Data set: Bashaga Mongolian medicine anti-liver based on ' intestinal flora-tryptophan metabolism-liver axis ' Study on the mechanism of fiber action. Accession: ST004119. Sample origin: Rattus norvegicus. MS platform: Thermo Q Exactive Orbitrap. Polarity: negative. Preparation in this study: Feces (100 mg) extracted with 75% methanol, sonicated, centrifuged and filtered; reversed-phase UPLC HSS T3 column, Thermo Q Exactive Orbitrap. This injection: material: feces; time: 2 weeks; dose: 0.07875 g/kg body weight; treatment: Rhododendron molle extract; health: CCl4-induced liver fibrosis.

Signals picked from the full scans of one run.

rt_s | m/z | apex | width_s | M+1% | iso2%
98 | 313.881 | 7.9e4 | 15 | - | -
98 | 201.920 | 7.3e4 | 17 | - | -
98 | 291.952 | 7.1e4 | 9 | - | -
98 | 126.904 | 5.7e4 | 15 | - | -
98 | 219.008 | 5.4e4 | 11 | - | -
98 | 185.875 | 4.7e4 | 11 | - | -
98 | 230.114 | 4.3e4 | 13 | - | -
98 | 175.024 | 3.7e4 | 15 | - | -
100 | 139.006 | 5.7e5 | 6 | - | -
100 | 377.086 | 5.0e5 | 11 | 18 | 35
100 | 308.099 | 4.8e5 | 11 | - | -
100 | 188.997 | 3.3e5 | 9 | - | -
100 | 201.847 | 1.6e5 | 19 | - | -
100 | 465.974 | 9.4e4 | 6 | - | -
100 | 491.154 | 7.1e4 | 9 | - | -
100 | 440.026 | 6.6e4 | 11 | - | -
100 | 146.081 | 5.2e4 | 11 | - | -
100 | 250.998 | 4.8e4 | 11 | - | -
100 | 195.033 | 3.9e4 | 15 | - | -
100 | 176.092 | 3.8e4 | 13 | - | -
102 | 161.045 | 5.1e5 | 13 | 8 | -
102 | 387.115 | 4.8e5 | 11 | 16 | -
102 | 119.034 | 3.5e5 | 15 | - | -
102 | 209.012 | 3.0e5 | 11 | - | -
102 | 220.082 | 2.4e5 | 11 | - | -
102 | 344.947 | 2.4e5 | 13 | - | -
102 | 266.088 | 2.2e5 | 13 | - | -
102 | 382.921 | 2.1e5 | 11 | - | -
102 | 380.924 | 2.1e5 | 13 | - | -
102 | 101.023 | 1.9e5 | 19 | - | -
102 | 346.944 | 1.7e5 | 11 | - | -
102 | 221.066 | 1.5e5 | 13 | - | -
102 | 173.056 | 1.4e5 | 11 | - | -
102 | 399.117 | 1.2e5 | 13 | - | -
102 | 259.986 | 1.1e5 | 6 | - | -
102 | 459.045 | 1.0e5 | 9 | - | -
102 | 222.991 | 9.0e4 | 17 | - | -
102 | 205.028 | 8.8e4 | 13 | - | -
102 | 484.016 | 8.5e4 | 9 | - | -
102 | 308.971 | 8.1e4 | 15 | - | -
